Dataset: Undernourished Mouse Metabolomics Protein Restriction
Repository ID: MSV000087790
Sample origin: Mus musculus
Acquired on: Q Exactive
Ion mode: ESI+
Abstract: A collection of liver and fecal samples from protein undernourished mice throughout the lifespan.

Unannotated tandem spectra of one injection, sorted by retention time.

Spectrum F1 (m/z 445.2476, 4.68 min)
53.0794 22
72.0830 648
86.0990 27
137.0640 999
142.8215 26
148.0526 34
179.0758 146
240.8263 24
249.1672 43
250.1512 538
267.1783 442
310.1342 26
384.0843 28
438.1901 26
445.2469 400

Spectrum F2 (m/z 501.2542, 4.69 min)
58.9572 27
60.0837 22
70.0675 29
107.0525 223
134.8391 26
136.0800 132
145.0331 46
154.0914 44
177.0605 135
200.1130 49
212.1149 44
232.7451 26
254.1254 63
257.1131 51
272.1363 999
366.1801 175
403.4628 32
501.2580 130

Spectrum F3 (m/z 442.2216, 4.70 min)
91.0570 27
97.0315 23
119.0529 129
147.0486 999
165.0596 33
309.1064 107

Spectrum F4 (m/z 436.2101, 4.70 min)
71.0149 95
79.0568 118
107.0524 426
121.0686 123
135.0479 165
137.0636 96
149.0644 558
151.0437 999
153.0595 150
161.0643 274
167.0753 262
178.0683 286
179.0754 182
181.0552 189
195.0714 649
196.0790 164
203.0768 178
221.0872 330
343.1277 101
355.1274 105
373.1375 101
391.1500 614

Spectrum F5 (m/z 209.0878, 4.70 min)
65.0408 94
75.0464 106
79.0566 104
85.0308 95
91.0572 426
93.0364 245
93.0728 229
95.0520 248
97.0677 105
103.0574 192
105.0479 97
106.0446 728
109.0684 114
121.0686 798
123.0841 92
125.0635 235
137.0639 170
149.0644 999
153.0957 232
177.0597 358
181.0914 296
209.0872 158

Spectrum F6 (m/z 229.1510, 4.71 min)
57.0356 98
67.0564 552
79.0566 120
81.0724 416
91.0573 185
93.0728 91
95.0884 90
105.0732 175
107.0889 111
109.0685 186
109.1046 458
119.0894 186
121.1048 89
123.1208 157
147.1214 577
157.1060 119
165.1328 252
169.0913 97
173.1222 142
175.1174 142
193.1281 83
229.1504 999

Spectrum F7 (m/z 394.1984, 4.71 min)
79.0569 21
81.0723 21
97.0674 27
103.0572 66
131.0533 127
135.0851 22
137.0640 416
147.0483 21
157.0705 32
161.0652 20
163.0804 446
175.0809 999
185.0662 23
189.0958 20
191.0763 53
205.0928 63
209.0872 85
217.0923 32
235.1036 685
341.1483 110

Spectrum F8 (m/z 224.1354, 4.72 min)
58.0671 148
60.0828 93
71.0513 24
73.0670 120
79.0567 230
91.0571 155
93.0728 723
95.0519 39
102.9516 18
103.0578 45
105.0482 33
113.9673 55
114.9519 22
119.0532 77
121.0686 249
126.0258 54
141.9627 40
155.9799 39
159.9515 20
165.0599 367
200.9781 48
224.1350 999

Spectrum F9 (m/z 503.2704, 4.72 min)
94.0680 25
107.0525 236
120.0844 20
138.0957 237
154.0911 55
166.0916 21
200.1130 30
212.1134 46
254.1251 75
257.1122 35
260.1358 46
272.1363 999
366.1808 193
397.2228 36
503.2692 110

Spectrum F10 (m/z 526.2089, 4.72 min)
53.0405 28
57.0355 40
61.0305 20
69.0357 125
79.0569 40
81.0360 29
85.0310 93
87.0467 34
95.0520 23
97.0315 280
99.0469 27
105.0368 999
109.0319 35
115.0426 36
123.0477 87
127.0430 88
133.0540 25
145.0542 136
150.0810 38
231.0722 32
249.0827 62
267.0944 667

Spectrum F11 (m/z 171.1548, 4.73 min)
55.0561 171
69.0721 50
71.9315 51
72.0466 999
83.0879 317
89.0737 806
89.9427 96
93.0729 43
107.0890 56
107.9537 65
111.0841 186
125.1001 107
130.9707 147
148.9818 194
148.9937 27
153.0957 36
171.1543 942

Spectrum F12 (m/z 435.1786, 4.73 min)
65.0409 50
79.0568 94
81.0361 46
107.0523 236
125.0638 53
141.0748 49
145.0695 72
153.0598 54
161.0650 62
167.0756 467
171.0708 71
172.0573 58
173.0654 68
181.0553 999
187.0813 95
201.0610 81
218.0650 45
219.1093 71
233.0882 373
263.0997 88
387.1550 90
417.1688 251

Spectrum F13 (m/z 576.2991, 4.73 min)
91.0571 39
103.0574 32
119.0528 51
122.0399 54
131.0531 94
133.0690 39
137.0640 999
147.0487 45
151.0801 158
161.0650 98
163.0802 177
175.0808 135
233.1033 39
255.1082 35
261.0994 41
287.1370 80
311.1379 47
351.1704 97
369.1792 42
381.1805 44
475.2278 33
493.2371 50

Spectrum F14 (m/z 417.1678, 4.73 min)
115.0579 32
117.0731 49
123.0479 65
145.0689 97
155.0651 41
167.0754 999
173.0651 157
181.0547 163
205.0921 33
233.0874 61
235.1029 34
342.1200 38
387.1561 130
417.1666 310

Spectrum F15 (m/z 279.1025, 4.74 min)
54.0621 12
55.9976 14
57.0718 35
85.0307 21
103.0155 17
149.0280 597
173.0568 75
201.0527 288
210.7935 20
219.0633 348
279.1017 999

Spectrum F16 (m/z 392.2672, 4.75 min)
55.0563 26
67.0564 27
79.0566 53
81.0725 36
86.0991 595
95.0884 39
97.0678 92
99.0474 46
105.0731 28
107.0525 27
107.0885 27
109.0679 49
119.0889 28
120.0846 999
123.0842 44
151.0439 35
233.1723 474
245.1942 36
261.1676 202
275.2099 30
293.2202 44
315.7169 27

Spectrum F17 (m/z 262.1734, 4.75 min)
57.0355 353
59.0512 63
71.0513 85
81.0723 138
99.0474 79
99.0835 974
101.0628 50
106.0682 80
107.0885 97
109.0683 74
111.0841 53
113.0631 455
125.0998 63
127.0793 999
163.1166 85
167.1118 95
169.0914 62
181.1277 118
185.1229 176
209.1240 100
227.1348 195
245.1450 51

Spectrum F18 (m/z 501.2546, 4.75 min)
93.0727 24
94.0679 41
107.0524 356
108.0837 20
120.0841 22
136.0801 347
154.0914 97
177.0597 24
198.0978 22
200.1137 56
212.1141 31
243.0955 22
254.1252 62
260.1358 98
272.1364 999
366.1812 343
501.2542 98

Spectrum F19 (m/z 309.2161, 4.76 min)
55.0200 60
55.0563 73
57.0356 52
67.0566 129
69.0358 63
79.0568 70
81.0362 69
81.0723 179
83.0883 58
91.0572 120
93.0729 120
95.0525 122
95.0886 73
107.0889 66
109.0685 98
119.0529 185
119.0895 72
123.0844 75
147.0486 999
291.0958 119
291.2031 188
309.2157 115

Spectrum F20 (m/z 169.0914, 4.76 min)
79.0567 197
81.0724 665
95.0885 52
109.0684 999
111.0476 234
123.0842 372
127.0793 109
151.0797 74
169.0921 74

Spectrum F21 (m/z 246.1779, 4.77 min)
81.0724 413
83.0881 85
85.0673 152
107.0889 404
109.0682 999
111.0475 117
119.0894 79
123.0842 226
123.1206 424
125.1001 124
127.0798 55
135.0848 563
147.1217 102
151.1168 73
165.1321 136
169.0912 584
175.1174 154
183.1438 271
193.1284 665
211.1391 377
229.1142 79
229.1507 252

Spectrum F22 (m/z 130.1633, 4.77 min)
57.0719 101
60.9941 14
67.0565 17
74.0260 133
74.0987 127
84.0833 64
86.0091 19
87.0068 131
88.1148 465
89.9429 30
102.0949 21
103.0572 22
113.9674 17
130.1632 999

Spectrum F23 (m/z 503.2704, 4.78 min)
94.0680 28
107.0525 252
138.0957 239
154.0911 58
200.1129 31
212.1135 42
254.1252 59
257.1120 24
260.1361 71
272.1364 999
366.1810 231
397.2237 25
503.2691 97

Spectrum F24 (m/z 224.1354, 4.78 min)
53.0405 19
58.0672 117
60.0829 91
72.9393 24
73.0671 23
79.0567 190
91.0570 205
93.0728 627
95.0521 43
97.9716 19
103.0579 22
105.0480 35
113.9673 45
119.0529 64
121.0686 215
126.0261 25
141.9624 36
155.9794 25
159.9741 55
165.0598 361
200.9788 37
224.1350 999

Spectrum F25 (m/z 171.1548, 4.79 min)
51.9445 26
53.0404 27
55.0562 310
69.0721 55
72.0467 999
83.0881 305
89.0736 932
89.9429 166
93.0727 88
107.0897 37
107.9537 70
111.0839 104
125.1001 85
130.9704 86
132.0751 31
148.9814 191
153.0964 60
171.1546 913

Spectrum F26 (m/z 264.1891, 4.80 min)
55.0561 51
57.0355 26
59.0512 76
67.0564 727
81.0722 80
83.0881 61
84.8731 28
91.0570 26
95.0882 46
109.1046 887
111.0837 33
119.0891 38
137.1004 29
147.0486 42
155.1114 204
155.9235 27
173.1225 360
229.1504 999

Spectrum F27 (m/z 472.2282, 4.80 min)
79.0566 56
94.0681 114
107.0525 999
136.0800 61
145.0332 37
147.0486 123
154.0909 226
166.0917 33
177.0600 178
186.0967 61
198.0973 66
200.1122 98
213.0977 38
258.1202 191
259.1284 39
260.1362 206
306.1582 65
339.1168 43
364.1646 44
365.1718 55
366.1805 365
472.2262 547

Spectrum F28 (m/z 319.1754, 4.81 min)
79.0566 26
93.0726 26
106.0684 165
108.0842 27
120.0850 23
124.0796 65
132.0850 67
134.0643 161
135.0719 72
136.0802 42
148.0803 999
149.0880 29
166.0915 855
176.0759 41
194.0873 372
256.1046 24
259.1522 38
273.1678 271
291.1794 56
301.1638 214
302.1107 40
319.1748 77

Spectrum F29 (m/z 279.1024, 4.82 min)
57.0720 20
91.0703 16
102.0939 19
103.9450 17
143.0932 19
149.0280 636
173.0566 62
201.0528 340
219.0637 392
279.1019 999

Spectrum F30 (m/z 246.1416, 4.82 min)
81.0724 316
83.0882 65
85.0673 134
95.0884 61
107.0888 266
109.0683 999
111.0475 83
119.0892 58
123.0843 209
123.1207 230
125.0998 75
127.0794 65
135.0848 447
147.1213 75
165.1324 120
169.0913 629
175.1173 176
183.1441 145
193.1284 581
211.1395 286
229.1151 166
229.1498 245

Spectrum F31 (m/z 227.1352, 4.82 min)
55.0563 74
57.0355 85
81.0723 127
93.0727 75
95.0519 64
95.0883 74
97.0680 62
105.0731 75
107.0888 128
109.0682 262
111.0473 112
113.0631 123
121.1048 363
123.0843 999
135.0848 101
145.1057 135
149.1013 297
163.1167 125
167.0754 190
169.0911 448
191.1124 197
227.1346 152

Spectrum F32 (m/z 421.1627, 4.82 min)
79.0565 37
85.1037 35
91.0571 57
95.0522 46
107.0522 37
119.0525 56
119.0897 37
123.0484 37
136.0562 37
137.0644 183
147.0483 80
151.0436 259
151.0550 66
151.0801 158
165.0596 95
167.0753 83
179.0758 683
196.0787 37
197.0870 70
211.1399 35
225.0828 999
271.9197 35

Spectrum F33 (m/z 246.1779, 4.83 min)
81.0723 299
83.0883 63
85.0674 131
107.0888 243
109.0682 999
111.0476 122
119.0891 54
123.0844 225
123.1208 289
125.1002 66
127.0793 70
135.0847 451
141.0950 72
147.1214 87
165.1325 122
169.0911 748
175.1175 175
183.1444 183
193.1286 569
211.1387 292
229.1144 146
229.1504 220

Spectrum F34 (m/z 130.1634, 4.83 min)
57.0719 77
67.0564 18
70.0672 19
74.0260 142
74.0987 114
78.0012 49
84.0833 56
85.0677 34
86.0990 28
87.0067 143
88.1148 472
89.9427 27
103.0577 28
125.1643 18
130.1631 999

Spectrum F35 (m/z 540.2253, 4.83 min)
57.0355 106
69.0356 62
71.0514 656
79.0567 41
83.0518 47
85.0310 701
97.0314 150
105.0368 999
107.0524 181
109.0314 41
111.0476 67
123.0478 88
127.0430 69
129.0588 264
131.0529 42
137.0640 50
145.0540 88
147.0693 91
164.0966 43
231.0720 52
249.0832 77
267.0945 638

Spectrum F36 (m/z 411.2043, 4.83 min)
72.0831 54
89.0412 55
89.1099 45
91.0575 29
97.0678 24
107.0523 82
117.0372 181
119.0527 116
134.0397 24
145.0330 617
147.0487 513
149.0645 66
177.0601 999
180.1078 40
218.1245 46
235.1515 289
248.1358 26
261.1305 45
265.1624 258
304.1866 25
373.6555 24
411.2010 102

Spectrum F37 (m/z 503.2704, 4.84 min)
79.0567 23
94.0679 46
107.0525 361
120.0844 27
136.0799 28
138.0957 434
154.0910 110
166.0916 26
200.1134 57
212.1135 53
254.1249 78
257.1136 26
260.1360 97
272.1363 999
366.1807 373
397.2238 30
503.2695 144

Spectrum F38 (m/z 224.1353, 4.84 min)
53.0404 24
58.0671 137
60.0829 72
71.0514 24
72.9394 19
79.0567 225
91.0570 191
93.0727 639
95.0519 30
105.0480 39
113.9671 52
119.0530 82
121.0685 229
126.0258 26
131.9787 18
141.9623 36
155.9790 19
159.9735 28
165.0598 323
177.9612 24
200.9793 23
224.1349 999

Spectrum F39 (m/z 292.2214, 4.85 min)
67.0563 150
69.0721 228
71.0514 667
79.0566 112
81.0724 161
83.0879 71
87.0469 270
93.0728 117
95.0885 198
99.0471 999
105.0732 91
109.1049 96
113.0633 118
115.0426 219
117.0582 484
119.0892 133
123.0843 223
175.1538 113
193.1639 78
203.1494 83
221.1608 271
239.1720 302

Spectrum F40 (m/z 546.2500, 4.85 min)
71.0513 44
85.0311 86
103.0571 49
105.0367 106
121.0686 382
123.0478 999
137.0639 143
149.0643 457
161.0649 87
163.0804 61
165.0589 41
167.0754 371
207.0875 37
251.0779 47
267.0921 45
283.1043 55
295.1066 165
298.6818 40
315.1326 248
327.1322 370
333.1425 134
345.1440 110

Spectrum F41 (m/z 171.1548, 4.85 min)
55.0562 249
69.0721 36
72.0466 999
83.0881 329
89.0737 890
89.9427 102
93.0731 81
107.0885 49
107.9536 82
111.0838 153
125.1002 130
130.9705 73
148.9816 133
153.0964 35
155.9927 31
171.1545 836

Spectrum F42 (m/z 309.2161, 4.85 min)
55.0562 163
57.0355 226
67.0564 216
69.0720 146
79.0568 270
81.0358 117
81.0724 321
91.0572 238
93.0728 345
95.0521 142
95.0885 204
97.0676 144
99.0835 278
105.0732 182
107.0887 155
119.0528 261
119.0895 115
123.0841 203
147.0487 999
273.1929 129
291.2051 410
309.2148 177

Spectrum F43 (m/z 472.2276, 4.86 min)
51.0001 35
79.0568 80
94.0681 107
107.0525 999
119.0532 39
123.0483 61
136.0795 35
147.0485 165
154.0910 179
169.0906 37
186.0973 57
200.1134 81
258.1206 184
259.1288 61
260.1353 198
272.1361 35
306.1565 69
364.1636 44
365.1725 84
366.1812 390
437.1391 43
472.2273 445

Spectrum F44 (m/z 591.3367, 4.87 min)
136.0800 197
137.0638 45
164.0757 183
180.1078 48
211.1294 87
225.1448 66
269.1368 24
283.1526 49
343.1756 999
344.1813 22
466.2483 73
467.2538 50
591.3355 358

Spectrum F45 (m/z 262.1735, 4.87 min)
67.0564 91
79.0566 53
81.0725 49
83.0516 101
95.0882 46
99.0471 46
99.0835 125
107.0885 61
111.0475 328
111.0839 124
113.0632 79
121.1049 55
127.0792 86
135.1217 76
145.1060 72
153.1321 95
163.1167 262
173.1018 49
181.1275 297
191.1125 291
209.1238 239
227.1348 999

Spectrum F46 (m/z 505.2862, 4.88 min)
55.0563 52
79.0566 42
83.0880 82
107.0525 790
108.0841 641
126.0953 65
150.0960 245
166.0912 54
167.0992 55
168.1071 999
180.1075 58
214.1292 262
233.1723 75
272.1359 105
273.1400 58
274.1520 437
275.1837 247
293.1948 269
339.2160 46
381.2277 39
399.2397 801
505.2851 550

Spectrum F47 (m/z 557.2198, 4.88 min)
65.0407 145
93.0364 131
110.0396 131
111.0476 124
125.0635 170
137.0639 102
151.0438 294
153.0593 696
161.0649 70
167.0751 73
213.0967 150
221.0871 82
239.0777 93
241.0935 77
253.0939 163
256.0797 115
282.0977 106
299.1006 391
313.1162 107
325.1168 999
331.1276 384
343.1280 73

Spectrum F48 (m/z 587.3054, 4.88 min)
67.0564 21
86.0993 29
105.0364 22
107.0531 27
136.0802 154
137.0639 32
164.0757 175
180.1073 24
210.1217 25
211.1296 63
225.1458 40
283.1523 40
313.9360 20
325.1170 49
343.1755 999
464.2315 83
465.2394 48
587.3054 347

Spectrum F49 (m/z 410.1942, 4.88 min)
79.0567 57
91.0569 52
97.0680 21
107.0525 999
119.0529 181
137.0639 29
213.0977 524

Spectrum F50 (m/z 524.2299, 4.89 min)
57.0355 22
69.0357 71
71.0513 29
79.0568 22
81.0360 26
85.0311 78
87.0467 21
91.0569 44
97.0315 148
99.0471 29
105.0368 999
123.0479 55
127.0430 54
145.0543 43
249.0829 56
267.0944 525

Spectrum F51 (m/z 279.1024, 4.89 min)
57.0719 35
81.0725 20
121.0323 25
129.0628 16
149.0280 614
173.0567 56
201.0525 299
219.0638 415
279.1019 999

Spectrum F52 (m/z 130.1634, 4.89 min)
57.0719 81
70.0673 23
74.0260 103
74.0987 80
78.0012 56
84.0469 17
84.0835 38
85.0675 23
86.0991 16
87.0068 179
88.1149 463
89.9425 21
103.0574 39
107.9533 18
113.9673 27
130.1631 999

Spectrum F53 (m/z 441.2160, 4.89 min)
72.0829 21
89.0413 57
117.0371 193
145.0329 612
149.0643 70
177.0601 999
248.1353 23
265.1626 320
291.1422 23
441.2158 49

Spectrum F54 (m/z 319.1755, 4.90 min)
81.0724 22
93.0728 21
106.0685 116
108.0844 26
120.0844 32
124.0796 72
132.0853 46
134.0642 119
135.0720 37
136.0801 29
148.0803 999
149.0886 48
166.0915 772
176.0763 70
194.0873 389
231.1558 36
273.1679 285
291.1781 32
301.1644 201
319.1750 64

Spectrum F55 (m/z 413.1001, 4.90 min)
68.9994 38
71.0153 32
93.0726 34
97.0315 376
105.0365 30
107.0524 50
107.0891 30
113.0268 297
125.0273 574
135.0484 50
153.0231 665
159.0829 32
163.0440 368
165.0233 718
167.0392 36
179.0399 55
183.0345 122
277.0429 999
289.0791 255
301.0796 187
391.0222 27
413.0991 874

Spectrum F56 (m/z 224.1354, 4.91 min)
53.0405 26
56.9443 19
58.0672 146
60.0829 99
72.9393 24
79.0567 221
85.9190 14
91.0572 151
93.0728 647
95.0522 24
97.9719 23
103.0571 39
105.0480 25
113.9673 36
119.0529 70
121.0687 215
141.9626 23
155.9796 31
159.9744 27
165.0598 335
200.9785 29
224.1351 999

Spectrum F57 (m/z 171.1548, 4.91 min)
55.0563 246
62.9907 29
69.0721 48
71.9315 36
72.0467 995
80.0257 31
83.0881 370
89.0737 905
89.9426 75
93.0724 34
95.0516 26
97.0679 30
107.0891 46
111.0479 51
111.0841 149
125.1004 108
128.0651 32
129.8343 29
130.9704 60
148.9819 125
171.1545 999

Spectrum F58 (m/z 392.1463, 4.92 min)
69.0720 89
81.0725 130
91.0569 83
95.0885 135
97.0677 186
99.0468 108
107.0887 76
109.0683 129
109.1046 103
123.0843 123
135.0480 98
137.0639 78
145.0330 117
147.0486 999
177.0601 428
189.0604 367
191.0393 241
195.0712 240
207.0714 109
275.2088 104
293.2202 172
311.2313 135

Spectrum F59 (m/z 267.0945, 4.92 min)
53.0406 38
69.0358 124
79.0567 42
81.0359 31
85.0308 30
95.0520 27
97.0314 113
105.0368 999
123.0479 36
123.0839 21
127.0431 50
249.0833 37
267.0960 27

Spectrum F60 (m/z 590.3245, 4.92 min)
136.0800 174
137.0643 53
137.0833 29
162.0963 20
164.0757 180
180.1076 26
211.1291 51
225.1455 94
265.1440 25
283.1522 37
343.1756 999
344.1786 307
367.9992 24
424.4379 20
465.2380 25
466.2483 31
467.2497 48
590.3234 260
